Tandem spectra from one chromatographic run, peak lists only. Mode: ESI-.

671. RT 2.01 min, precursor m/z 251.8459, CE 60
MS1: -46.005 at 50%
50.7102 633
71.5932 814
72.3563 703
80.9637 999
86.6618 696
110.1926 835
182.9243 737
211.8454 820

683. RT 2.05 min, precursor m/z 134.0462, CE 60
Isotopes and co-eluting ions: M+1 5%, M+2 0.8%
65.0131 212
68.0239 80
92.0240 478
107.0350 999
134.0459 529

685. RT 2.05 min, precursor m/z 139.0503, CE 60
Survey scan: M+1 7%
50.0426 44
80.0366 999
83.9359 50
95.0600 336
124.9709 47

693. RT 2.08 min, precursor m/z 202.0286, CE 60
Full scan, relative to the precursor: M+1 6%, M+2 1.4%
79.9560 999
80.9636 160
99.9243 139
130.9048 77
167.9159 69
197.1492 72

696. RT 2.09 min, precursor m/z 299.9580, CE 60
67.9235 899
115.0760 999
230.0426 924
285.2580 919

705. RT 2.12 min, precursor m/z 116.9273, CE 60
99.9244 999
100.9246 92
116.9274 150

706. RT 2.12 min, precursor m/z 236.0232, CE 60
55.5804 212
57.4037 218
61.9869 448
64.2254 213
79.9559 999
80.9639 973
98.5307 242
99.2789 306
114.6720 256
164.6467 249

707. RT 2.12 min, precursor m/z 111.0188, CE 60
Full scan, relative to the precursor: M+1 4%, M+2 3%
51.4374 210
76.5583 217
84.4240 271
92.3401 265
92.3451 317
94.4898 245
101.8651 302
107.4317 259
111.0187 999

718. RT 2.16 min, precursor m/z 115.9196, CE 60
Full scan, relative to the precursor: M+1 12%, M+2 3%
99.9244 999

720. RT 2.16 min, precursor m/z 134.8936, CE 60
52.9841 82
65.0130 107
67.9378 73
68.0239 90
92.0240 189
107.0349 999

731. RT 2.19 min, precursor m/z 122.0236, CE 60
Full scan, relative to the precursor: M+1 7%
51.3449 795
54.5457 797
60.2188 872
91.6925 965
93.8536 999
95.6379 937
106.8250 996
107.3794 952

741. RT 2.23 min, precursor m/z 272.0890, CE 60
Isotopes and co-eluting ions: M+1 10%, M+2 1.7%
52.9749 602
57.2891 585
62.8011 664
69.2028 627
79.4367 651
82.8626 816
92.3424 999
128.2503 904
129.7630 667
194.4089 722
203.3274 905

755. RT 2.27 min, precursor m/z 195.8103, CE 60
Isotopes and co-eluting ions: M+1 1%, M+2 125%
61.9869 196
103.9188 999

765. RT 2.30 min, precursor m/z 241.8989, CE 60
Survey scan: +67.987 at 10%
61.9869 209
103.9188 999

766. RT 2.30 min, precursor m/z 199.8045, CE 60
53.2608 146
58.1918 141
59.6540 187
60.4451 138
61.9868 999
79.6115 156
109.1663 178
112.8389 164
114.8072 164
114.9504 363

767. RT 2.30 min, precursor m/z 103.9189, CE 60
63.9656 38
76.9179 42
87.9238 787
103.9187 999

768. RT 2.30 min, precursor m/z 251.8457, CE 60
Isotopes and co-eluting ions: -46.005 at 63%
56.3571 806
59.1248 723
59.3388 792
60.5508 781
61.5757 798
75.5959 999
84.1709 943
88.2777 874
103.9186 862
120.2842 974
120.5636 762
141.1123 764
180.2606 861

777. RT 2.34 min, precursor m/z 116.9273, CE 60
99.9244 999
100.9245 78
116.9273 165

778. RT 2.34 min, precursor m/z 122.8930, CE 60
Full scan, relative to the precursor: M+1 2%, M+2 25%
58.2405 183
62.9832 158
65.8169 152
87.9238 999
92.3439 220
122.8926 224

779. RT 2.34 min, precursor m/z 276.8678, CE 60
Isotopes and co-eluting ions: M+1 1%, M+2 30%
55.8434 881
58.7263 848
69.7320 736
73.0066 886
73.7994 820
79.3682 714
92.3417 999
94.7765 973
100.3331 881
141.0506 964

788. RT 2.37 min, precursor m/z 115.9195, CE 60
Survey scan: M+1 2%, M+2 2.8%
99.9244 999

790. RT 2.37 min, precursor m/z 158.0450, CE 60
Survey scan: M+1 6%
70.0286 77
82.0283 739
96.0441 999
102.9868 72
128.0341 105
141.8888 78

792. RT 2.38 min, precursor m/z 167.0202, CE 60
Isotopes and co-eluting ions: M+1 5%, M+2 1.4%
61.9868 312
69.0079 686
79.9559 999
80.9636 775
96.0189 196
108.0443 227
141.9922 190

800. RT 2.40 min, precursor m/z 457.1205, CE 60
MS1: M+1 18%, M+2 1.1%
59.0122 124
61.9868 120
75.0073 999
94.9561 48
114.9228 54
204.1855 64
270.1878 50
285.2935 61
412.2155 58

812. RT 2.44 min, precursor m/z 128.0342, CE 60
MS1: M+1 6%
72.8940 873
79.9461 892
83.1198 866
102.1119 946
114.0261 999

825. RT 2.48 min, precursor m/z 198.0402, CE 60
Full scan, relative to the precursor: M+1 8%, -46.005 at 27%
53.0055 102
61.9868 178
65.0019 999
94.0284 601
96.0443 166
124.0393 166
166.2019 135

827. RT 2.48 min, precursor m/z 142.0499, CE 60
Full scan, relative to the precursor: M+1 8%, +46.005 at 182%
50.0946 351
58.0282 999
61.2854 467
82.0237 485
92.3451 622
92.9217 446

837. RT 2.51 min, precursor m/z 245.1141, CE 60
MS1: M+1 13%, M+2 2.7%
54.9975 131
58.0282 306
79.9559 999
80.9636 698
89.0010 145
123.8679 153
240.7728 191

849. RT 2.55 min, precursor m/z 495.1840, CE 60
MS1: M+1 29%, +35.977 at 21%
61.9869 999
79.9557 33
153.1734 30
280.0253 38

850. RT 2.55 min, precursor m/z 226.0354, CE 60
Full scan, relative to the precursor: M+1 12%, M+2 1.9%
61.9868 265
92.0489 170
96.9587 138
107.0363 185
108.0441 999
120.0443 405

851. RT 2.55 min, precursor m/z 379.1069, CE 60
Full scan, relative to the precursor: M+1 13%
61.9869 100
66.9237 58
67.0732 57
76.9689 106
79.9558 999
80.9639 90
94.9792 69

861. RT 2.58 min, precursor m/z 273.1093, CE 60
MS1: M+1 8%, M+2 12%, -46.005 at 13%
79.9558 492
80.9638 319
98.0233 999
110.8992 264
122.8941 238
125.0742 232
151.0137 253

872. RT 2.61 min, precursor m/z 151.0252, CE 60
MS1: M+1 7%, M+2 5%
62.3399 104
65.9971 215
67.6791 105
78.6338 99
88.9818 105
92.3397 132
108.0189 999
125.4667 123
128.4210 142

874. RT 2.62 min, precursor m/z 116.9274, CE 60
73.0279 38
99.9244 999
100.9246 90
116.9272 145

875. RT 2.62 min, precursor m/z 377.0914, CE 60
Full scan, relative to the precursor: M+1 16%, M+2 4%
61.9869 66
79.9559 148
80.9638 999
262.2591 33
283.2710 31
330.7872 38
332.8419 37

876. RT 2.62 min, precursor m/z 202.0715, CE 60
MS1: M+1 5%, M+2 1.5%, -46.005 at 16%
79.9558 922
81.9721 636
98.0232 999
188.9911 829

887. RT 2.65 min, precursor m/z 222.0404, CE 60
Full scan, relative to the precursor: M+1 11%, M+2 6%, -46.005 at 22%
65.0018 52
79.9558 279
80.9637 83
90.0334 66
91.0174 999
104.0490 205
107.0359 182
108.0443 299
131.0365 283
132.0443 401
159.0321 49
160.0392 581
162.0182 42

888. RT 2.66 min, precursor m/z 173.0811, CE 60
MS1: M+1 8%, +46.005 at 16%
57.0331 999
76.5000 734
92.3436 882
104.8123 662
115.8397 744
124.6232 702
125.7010 813
169.7471 741

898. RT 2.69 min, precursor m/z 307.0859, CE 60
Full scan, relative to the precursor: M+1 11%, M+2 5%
57.0330 67
79.9559 394
80.9638 999
106.9786 53

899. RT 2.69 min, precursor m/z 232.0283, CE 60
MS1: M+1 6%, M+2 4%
66.0334 362
70.8932 68
72.0213 74
79.9558 999
80.9637 668
82.0284 372
85.0281 152
94.0284 847
99.9244 166
106.9796 75
124.0392 105
174.9910 74
193.0466 81

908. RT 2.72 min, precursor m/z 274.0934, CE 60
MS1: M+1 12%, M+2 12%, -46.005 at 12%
59.0124 78
79.9559 748
80.9638 999
156.0896 81
183.0349 105
236.8416 90

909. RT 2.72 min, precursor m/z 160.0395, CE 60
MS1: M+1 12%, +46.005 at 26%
52.7378 57
53.5742 70
54.2904 52
61.9869 999
67.3579 67
67.5406 66
72.0937 63
73.4037 68
87.8201 68
92.3447 84
94.3204 78
143.9704 65

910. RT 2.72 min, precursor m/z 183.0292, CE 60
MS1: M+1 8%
55.0174 710
61.9869 172
71.0124 153
81.0331 265
83.0488 999
108.0441 253
137.8839 145
165.8076 175

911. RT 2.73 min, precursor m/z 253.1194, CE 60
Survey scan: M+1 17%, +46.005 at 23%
66.0335 655
74.9103 65
78.0333 65
79.9559 104
80.9638 92
94.0284 999
124.0394 77

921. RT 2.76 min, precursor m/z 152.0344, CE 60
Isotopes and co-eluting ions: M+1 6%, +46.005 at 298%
50.9020 710
61.9869 815
65.7986 595
66.4178 785
92.3416 845
92.4169 690
118.5121 999
131.2388 769

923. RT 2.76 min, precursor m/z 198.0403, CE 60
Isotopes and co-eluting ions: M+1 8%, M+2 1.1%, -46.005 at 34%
61.9870 311
81.0205 138
82.0284 999
83.0316 33
103.9190 36
114.9504 46

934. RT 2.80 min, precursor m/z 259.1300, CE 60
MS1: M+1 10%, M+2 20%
59.0122 167
75.0767 102
79.9555 171
80.9637 999
130.0863 154
161.9415 116

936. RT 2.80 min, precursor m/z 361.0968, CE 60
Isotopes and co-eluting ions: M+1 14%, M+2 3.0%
61.9869 323
67.0320 54
79.9558 293
80.9636 999
149.1574 78

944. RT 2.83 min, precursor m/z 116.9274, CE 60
99.9244 999
100.9245 91
116.9273 152

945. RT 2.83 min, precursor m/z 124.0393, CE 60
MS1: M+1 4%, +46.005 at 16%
53.5411 621
56.1780 529
60.2872 571
63.6762 694
67.5282 590
71.0658 591
73.0025 711
87.2030 643
87.9238 999
92.3408 714
119.5189 698

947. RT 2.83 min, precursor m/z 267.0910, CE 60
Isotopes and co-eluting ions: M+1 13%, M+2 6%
61.7264 37
79.9559 999
80.9637 206
83.4875 38
92.3430 76
103.5698 35
120.6639 43
228.6884 36

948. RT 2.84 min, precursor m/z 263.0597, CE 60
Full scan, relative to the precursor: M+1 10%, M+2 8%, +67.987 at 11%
50.9378 71
79.9558 446
80.9638 999
103.9184 81
202.0128 75
253.0773 83

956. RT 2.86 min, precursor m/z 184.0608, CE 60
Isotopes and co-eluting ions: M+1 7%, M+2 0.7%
59.0124 999
70.0282 101
71.0124 95
84.0439 613
94.0283 374
96.0073 111
97.0155 375
112.0389 672
124.0393 742
149.9851 91

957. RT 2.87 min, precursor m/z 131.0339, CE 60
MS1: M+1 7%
52.3629 141
54.1597 149
57.0532 180
61.6042 148
66.1668 163
86.1550 189
87.0436 999
90.6660 190
100.0386 191
106.1988 157
115.7566 192

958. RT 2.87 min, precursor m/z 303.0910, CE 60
58.0205 38
60.9207 34
70.0840 41
79.9558 279
80.9637 999
130.0870 44
154.1431 46
220.0993 39

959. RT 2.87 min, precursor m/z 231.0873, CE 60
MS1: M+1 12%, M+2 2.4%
64.0802 147
79.9559 641
80.9636 309
85.0278 195
94.0646 999
99.9243 595
228.9411 165

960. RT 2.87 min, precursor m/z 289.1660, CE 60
59.0122 160
79.9557 641
80.9638 999
108.0036 118
137.9474 112
223.0674 126
236.8960 118
286.7064 140

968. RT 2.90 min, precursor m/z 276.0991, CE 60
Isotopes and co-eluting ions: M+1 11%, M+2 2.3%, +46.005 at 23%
79.9558 981
80.9636 999
92.0490 789
159.9933 176
267.0809 145
272.0976 137

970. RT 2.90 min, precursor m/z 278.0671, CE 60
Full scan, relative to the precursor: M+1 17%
72.9176 215
79.9558 476
80.9638 927
131.0365 356
132.0447 345
144.0441 553
160.0395 999
173.0470 241
174.0554 998
186.0548 308

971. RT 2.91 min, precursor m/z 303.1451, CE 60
79.9560 687
80.9637 999
147.8249 58
158.9224 54
191.7831 54

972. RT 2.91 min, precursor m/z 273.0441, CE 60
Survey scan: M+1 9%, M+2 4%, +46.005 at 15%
72.9837 34
79.9559 999
80.9635 44
203.9900 35

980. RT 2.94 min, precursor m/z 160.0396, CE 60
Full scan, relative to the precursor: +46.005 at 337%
55.8730 64
61.9869 999
85.0645 676
87.5850 74
94.6864 76
133.6764 88
138.4666 74
140.9586 80

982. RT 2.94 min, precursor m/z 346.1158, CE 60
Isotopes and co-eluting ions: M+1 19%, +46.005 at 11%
61.9869 337
64.0812 179
79.9559 955
80.9637 999
92.0491 227

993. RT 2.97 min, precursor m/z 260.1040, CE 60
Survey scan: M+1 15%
50.0923 157
51.4444 159
59.1690 180
75.8343 189
79.9559 999
104.1580 185
166.9782 242

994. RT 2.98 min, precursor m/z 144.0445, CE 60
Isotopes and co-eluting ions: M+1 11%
85.9283 20
99.9243 74
101.0597 35
115.9191 30
116.0492 601
117.0528 23
144.0444 999

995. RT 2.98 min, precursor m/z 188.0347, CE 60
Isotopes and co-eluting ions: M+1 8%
61.9869 490
99.9243 73
116.0492 999
117.0528 63
141.8668 107
144.0444 280

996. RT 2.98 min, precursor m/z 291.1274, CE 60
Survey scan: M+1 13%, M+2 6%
77.5586 31
79.9558 100
80.9637 999
92.3424 53

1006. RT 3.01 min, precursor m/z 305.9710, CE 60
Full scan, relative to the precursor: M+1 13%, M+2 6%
79.9559 112
80.9637 90
96.9586 113
118.0286 108
131.0365 74
132.0443 215
134.0597 80
144.0444 155
147.0314 310
159.0320 100
160.0393 999
162.0553 86
202.9668 79
215.9747 159

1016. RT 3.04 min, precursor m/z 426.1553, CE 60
61.9869 999
79.9560 182
80.9636 211
81.9476 44
82.9049 30
351.6941 50

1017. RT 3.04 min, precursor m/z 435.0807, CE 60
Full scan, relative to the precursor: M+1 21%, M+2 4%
52.9185 100
79.9559 138
96.9586 191
114.8801 106
120.0440 241
132.0435 110
134.0594 255
147.0316 612
147.8401 117
159.0315 173
160.0390 999
162.0551 767
233.7506 110
237.9196 113

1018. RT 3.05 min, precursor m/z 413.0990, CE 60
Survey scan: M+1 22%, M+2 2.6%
61.9865 218
64.9155 168
79.9560 316
80.9635 384
94.0021 208
118.0284 796
120.0444 253
132.0443 360
134.0599 225
147.0317 999
160.0395 426
162.0550 847
185.0078 196

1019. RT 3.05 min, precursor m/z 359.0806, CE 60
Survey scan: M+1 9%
62.0500 57
79.9560 639
80.9637 999
277.3313 68
277.7432 71
293.9854 103

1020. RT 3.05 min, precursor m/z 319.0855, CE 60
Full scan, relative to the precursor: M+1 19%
50.9932 35
54.7062 38
78.2110 43
79.9559 433
80.9637 999
92.3420 81
93.5528 40
118.3887 44
148.5428 40

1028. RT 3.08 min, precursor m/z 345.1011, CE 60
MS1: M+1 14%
78.9875 82
79.9560 882
80.9638 999
96.9582 87
99.8544 83
116.9271 87
123.1664 80
253.0967 103
332.4083 106

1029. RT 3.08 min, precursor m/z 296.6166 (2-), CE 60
79.9559 999
80.9637 256
92.3437 46
94.4707 30
106.9791 30
117.9900 36
118.0286 45
124.0058 44
160.0400 49
166.1592 32
233.5739 37
249.9346 37
503.5676 33
514.5653 37

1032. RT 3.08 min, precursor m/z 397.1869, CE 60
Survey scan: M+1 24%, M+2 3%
54.0307 384
61.9869 856
79.9560 999
80.9639 421
93.9384 470
108.1097 384
183.0338 467

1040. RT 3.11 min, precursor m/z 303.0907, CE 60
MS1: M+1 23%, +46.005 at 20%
50.9615 513
79.9559 999
80.9637 725
172.9327 618
189.7909 614
196.2491 657

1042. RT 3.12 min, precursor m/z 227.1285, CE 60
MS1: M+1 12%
58.9944 201
79.9559 999
80.9638 259
114.0377 221
119.0808 225

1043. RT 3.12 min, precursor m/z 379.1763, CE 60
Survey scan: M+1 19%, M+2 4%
52.8970 462
55.0049 443
60.9501 380
61.9869 567
73.0279 699
79.9559 999
80.9639 696
119.0737 449
303.2119 488
311.9740 464

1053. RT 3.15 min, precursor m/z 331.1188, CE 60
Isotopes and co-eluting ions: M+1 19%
70.9250 152
79.9558 999
80.9637 888
81.0329 311
118.9345 168
122.0361 262
156.1693 176
171.0795 183
238.8556 204
257.7978 159

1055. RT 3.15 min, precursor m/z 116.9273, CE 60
99.9244 999
100.9245 105
116.9273 158

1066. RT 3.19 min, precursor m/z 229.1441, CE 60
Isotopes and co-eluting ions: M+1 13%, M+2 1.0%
57.0330 999
62.9007 152
81.0331 225
95.0483 181
97.0644 248
109.0643 174
123.0805 214
137.0961 673
139.1110 361
229.1443 580

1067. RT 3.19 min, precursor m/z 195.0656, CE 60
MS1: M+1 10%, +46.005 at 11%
59.0123 79
61.9869 126
81.0332 999
103.9189 547
123.0440 98
135.0434 31

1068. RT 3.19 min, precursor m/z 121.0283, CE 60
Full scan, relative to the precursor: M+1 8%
51.4147 588
54.2055 692
57.2551 539
98.3408 677
107.7176 666
109.9038 619
121.0279 999

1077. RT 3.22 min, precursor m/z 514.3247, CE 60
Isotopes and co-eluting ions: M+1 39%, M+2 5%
61.9869 999

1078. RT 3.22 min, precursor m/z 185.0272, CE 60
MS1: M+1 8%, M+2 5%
79.9559 999
121.0646 114
185.0270 43

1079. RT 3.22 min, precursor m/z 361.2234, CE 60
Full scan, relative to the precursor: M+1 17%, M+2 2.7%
57.0330 226
59.0122 128
61.9869 999
79.9561 242
80.9636 545
81.0330 118
83.0485 529
96.9584 142
171.9595 145
282.1759 115

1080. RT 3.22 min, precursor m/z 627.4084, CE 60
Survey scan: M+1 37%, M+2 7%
61.9869 999

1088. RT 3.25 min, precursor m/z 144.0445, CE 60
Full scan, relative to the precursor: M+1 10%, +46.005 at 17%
116.0493 624
117.0524 31
144.0443 999

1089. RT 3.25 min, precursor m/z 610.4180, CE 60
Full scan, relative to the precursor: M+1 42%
99.9774 825
138.9765 939
196.0150 968
324.8083 950
434.7845 999

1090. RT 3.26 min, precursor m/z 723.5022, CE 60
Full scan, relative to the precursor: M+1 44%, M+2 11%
58.0284 879
70.9273 449
112.0756 662
129.1023 999
130.0859 992
192.9311 569
359.1042 585
414.2050 597
472.0757 494
536.5999 564
677.4941 971

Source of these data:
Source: Rattus norvegicus
Instrument: Thermo Q Exactive Orbitrap
Material: feces
Time: 2 weeks
Health: CCl4-induced liver fibrosis
Treatment: normal saline (CCl4 model control)
Sample: concentration: 0.90%; sample source: normal saline
Project: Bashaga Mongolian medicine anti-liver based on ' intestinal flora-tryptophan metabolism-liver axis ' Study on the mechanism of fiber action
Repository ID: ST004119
